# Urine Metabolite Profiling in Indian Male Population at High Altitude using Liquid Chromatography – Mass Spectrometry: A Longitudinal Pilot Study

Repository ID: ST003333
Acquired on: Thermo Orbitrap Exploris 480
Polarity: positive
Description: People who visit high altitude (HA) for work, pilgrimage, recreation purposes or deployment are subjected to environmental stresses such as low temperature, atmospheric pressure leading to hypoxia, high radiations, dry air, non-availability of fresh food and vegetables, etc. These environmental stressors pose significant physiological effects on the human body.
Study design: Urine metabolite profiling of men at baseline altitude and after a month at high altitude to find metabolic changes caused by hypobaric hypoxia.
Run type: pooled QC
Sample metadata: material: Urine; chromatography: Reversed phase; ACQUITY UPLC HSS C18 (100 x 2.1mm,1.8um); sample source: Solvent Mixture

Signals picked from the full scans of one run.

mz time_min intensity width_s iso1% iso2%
257.113 1.30 6.8e6 12 - -
250.038 1.30 6.4e6 6 - -
242.066 1.30 5.8e6 7 15 -
442.207 1.30 3.7e6 5 - -
161.105 1.30 2.6e6 3 - -
275.124 1.32 1.5e7 6 13 9
101.060 1.32 8.6e6 3 - -
225.087 1.32 6.1e6 5 - -
212.103 1.32 4.9e6 9 - -
389.124 1.32 4.8e6 4 - -
627.181 1.32 4.7e6 6 - -
112.087 1.32 3.4e6 4 - -
217.155 1.32 3.3e6 6 - -
203.103 1.32 2.8e6 6 - -
226.373 1.32 2.5e6 9 - -
230.046 1.34 1.2e7 6 - -
161.105 1.34 8.1e6 4 - -
164.057 1.34 7.6e6 5 - -
274.103 1.34 7.4e6 21 11 -
137.060 1.34 4.7e6 5 - -
344.134 1.34 2.6e6 6 - -
399.069 1.34 2.4e6 5 - -
246.020 1.34 2.4e6 8 - -
223.021 1.35 1.7e7 6 - -
568.169 1.35 1.7e7 6 31 -
421.146 1.35 1.2e7 7 19 -
221.092 1.35 1.2e7 6 13 -
182.129 1.35 1.1e7 6 - -
152.057 1.35 7.2e6 4 - -
271.140 1.35 5.3e6 6 - -
188.092 1.35 4.9e6 13 - -
186.112 1.35 4.6e6 6 - -
176.092 1.35 4.1e6 4 - -
162.058 1.35 3.7e6 10 - -
383.095 1.35 3.5e6 8 - -
167.070 1.35 2.9e6 6 - -
617.241 1.35 2.6e6 6 - -
195.026 1.35 2.6e6 7 - -
209.064 1.35 2.5e6 8 - -
238.074 1.35 2.4e6 7 - -
330.138 1.35 2.4e6 6 - -
256.093 1.37 1.4e7 14 - -
528.138 1.37 6.4e6 7 - -
229.032 1.37 3.5e6 6 - -
512.155 1.37 3.3e6 12 28 -
370.172 1.37 2.9e6 9 - -
230.102 1.37 2.8e6 5 - -
466.149 1.37 2.8e6 6 - -
122.027 1.37 2.6e6 7 - -
199.144 1.37 2.5e6 5 - -
322.077 1.38 1.9e7 7 11 -
288.119 1.38 1.7e7 16 13 -
132.102 1.38 1.4e7 3 - -
529.133 1.38 9.8e6 6 27 -
150.091 1.38 9.2e6 5 - -
455.115 1.38 7.6e6 5 - -
168.102 1.38 7.5e6 6 - -
132.048 1.38 3.7e6 6 - -
415.121 1.38 3.1e6 8 - -
375.159 1.38 3.1e6 5 - -
270.041 1.38 2.8e6 4 - -
226.107 1.38 2.8e6 7 - -
304.066 1.38 2.6e6 8 - -
159.149 1.40 2.0e7 3 9 -
503.150 1.40 1.4e7 6 27 -
542.187 1.40 1.2e7 6 21 -
123.044 1.40 1.2e7 6 8 -
502.156 1.40 1.2e7 7 13 32
229.118 1.40 9.1e6 11 11 -
176.092 1.40 7.7e6 5 - -
119.049 1.40 7.5e6 6 - -
429.133 1.40 6.3e6 5 - -
247.129 1.40 3.3e6 9 - -
613.137 1.40 3.1e6 5 - -
363.155 1.40 3.1e6 4 - -
261.145 1.40 2.7e6 17 - -
183.076 1.40 2.4e6 8 - -
147.044 1.42 1.4e7 5 11 -
245.161 1.42 8.1e6 5 - -
470.130 1.42 5.7e6 6 - -
486.172 1.42 3.6e6 6 - -
389.138 1.42 3.2e6 4 - -
587.154 1.42 2.4e6 4 - -
258.109 1.43 2.1e7 5 12 -
171.113 1.43 4.9e6 6 - -
515.210 1.43 4.0e6 3 - -
371.168 1.43 3.7e6 5 - -
771.194 1.43 3.3e6 4 - -
152.082 1.43 3.0e6 9 - -
178.090 1.43 2.3e6 5 - -
116.071 1.45 1.1e7 5 - -
427.194 1.45 7.5e6 4 - -
171.090 1.45 7.5e6 6 - -
283.151 1.45 6.7e6 6 - -
142.098 1.45 6.1e6 6 - -
187.144 1.45 4.8e6 6 - -
301.085 1.45 4.7e6 6 - -
339.178 1.45 4.6e6 4 - -
314.092 1.45 4.2e6 7 - -
269.150 1.45 3.6e6 5 - -
564.138 1.45 3.6e6 4 - -
286.092 1.45 3.3e6 5 - -
166.050 1.45 3.2e6 7 - -
745.212 1.45 2.9e6 4 - -
151.061 1.45 2.9e6 6 - -
241.130 1.45 2.6e6 7 - -
172.108 1.47 7.2e6 6 - -
443.097 1.47 7.2e6 5 - -
119.016 1.47 7.2e6 5 - -
271.093 1.47 4.6e6 6 - -
192.069 1.47 3.0e6 7 - -
138.091 1.48 1.0e7 5 - -
259.092 1.48 4.5e6 17 - -
206.102 1.48 4.2e6 8 - -
319.066 1.48 3.8e6 6 - -
105.037 1.48 2.5e6 6 - -
234.134 1.48 2.4e6 6 - -
185.092 1.50 8.9e6 7 14 -
362.102 1.50 6.4e6 5 - -
169.035 1.50 6.2e6 6 - -
215.103 1.50 5.7e6 7 12 -
136.062 1.50 5.7e6 6 - -
190.107 1.50 2.9e6 9 - -
158.092 1.50 2.8e6 6 - -
167.081 1.50 2.3e6 12 - -
277.085 1.51 1.2e7 7 12 4
112.087 1.51 1.2e7 4 - -
420.125 1.51 6.8e6 8 17 -
316.096 1.51 6.6e6 5 - -
283.140 1.51 5.5e6 7 - -
285.102 1.51 4.2e6 6 - -
175.121 1.51 3.2e6 6 - -
358.161 1.51 2.9e6 6 - -
154.086 1.51 2.8e6 3 - -
156.066 1.53 8.3e6 6 8 -
180.088 1.53 6.6e6 5 - -
272.113 1.53 3.5e6 5 - -
237.087 1.55 1.8e7 6 10 -
238.155 1.55 1.6e7 6 17 -
180.066 1.55 1.0e7 17 - -
252.090 1.55 6.2e6 7 13 -
191.103 1.55 3.2e6 9 - -
146.060 1.55 2.6e6 7 - -
300.057 1.55 2.5e6 5 - -
199.083 1.56 1.4e7 5 7 -
171.088 1.56 1.1e7 5 - -
145.050 1.56 7.3e6 8 - -
452.177 1.56 4.6e6 7 17 -
341.084 1.56 4.1e6 9 - -
347.193 1.56 3.8e6 6 - -
322.085 1.56 2.7e6 8 - -
169.134 1.58 1.3e7 7 10 -
227.139 1.58 1.1e7 7 13 -
266.069 1.58 1.1e7 16 10 -
174.055 1.58 8.0e6 6 8 -
263.114 1.58 5.4e6 6 13 -
271.075 1.58 2.4e6 5 - -
233.113 1.59 1.4e7 16 10 -
259.075 1.59 3.7e6 7 - -
152.057 1.59 3.5e6 5 - -
198.087 1.59 2.3e6 5 - -
297.057 1.61 6.4e6 8 10 -
267.134 1.61 5.4e6 5 - -
393.133 1.61 5.2e6 5 16 -
294.155 1.61 4.2e6 14 20 -
261.054 1.61 3.1e6 7 - -
195.076 1.63 6.6e6 3 16 -
284.020 1.63 5.7e6 10 - -
242.114 1.63 5.6e6 11 - -
245.113 1.63 4.2e6 8 - -
246.097 1.63 4.1e6 6 - -
545.051 1.63 2.4e6 9 - -
154.086 1.64 1.1e7 4 11 -
216.033 1.64 9.5e6 8 9 -
165.055 1.64 9.4e6 9 10 -
784.099 1.64 7.4e6 6 29 -
226.155 1.64 7.4e6 5 14 -
322.070 1.64 4.3e6 9 15 -
1062.157 1.64 3.9e6 6 44 -
1034.161 1.64 3.7e6 5 46 30
235.075 1.64 3.7e6 8 - -
704.142 1.64 3.0e6 6 - -
195.076 1.66 1.2e7 4 8 -
415.117 1.66 1.2e7 6 23 -
212.103 1.66 8.6e6 6 10 -
137.060 1.66 8.0e6 6 8 -
217.017 1.66 7.4e6 6 - -
179.037 1.66 7.3e6 8 - -
495.074 1.66 7.1e6 6 17 -
203.103 1.66 4.2e6 7 - -
676.147 1.66 3.8e6 6 44 -
448.156 1.66 3.4e6 6 25 -
756.104 1.66 3.0e6 6 - -
387.123 1.66 2.8e6 4 26 -
102.128 1.68 1.6e7 16 - -
386.113 1.68 1.4e7 6 10 -
218.048 1.68 1.0e7 6 9 -
479.079 1.68 5.4e6 6 21 -
647.143 1.68 4.4e6 6 38 -
121.065 1.68 3.3e6 5 - -
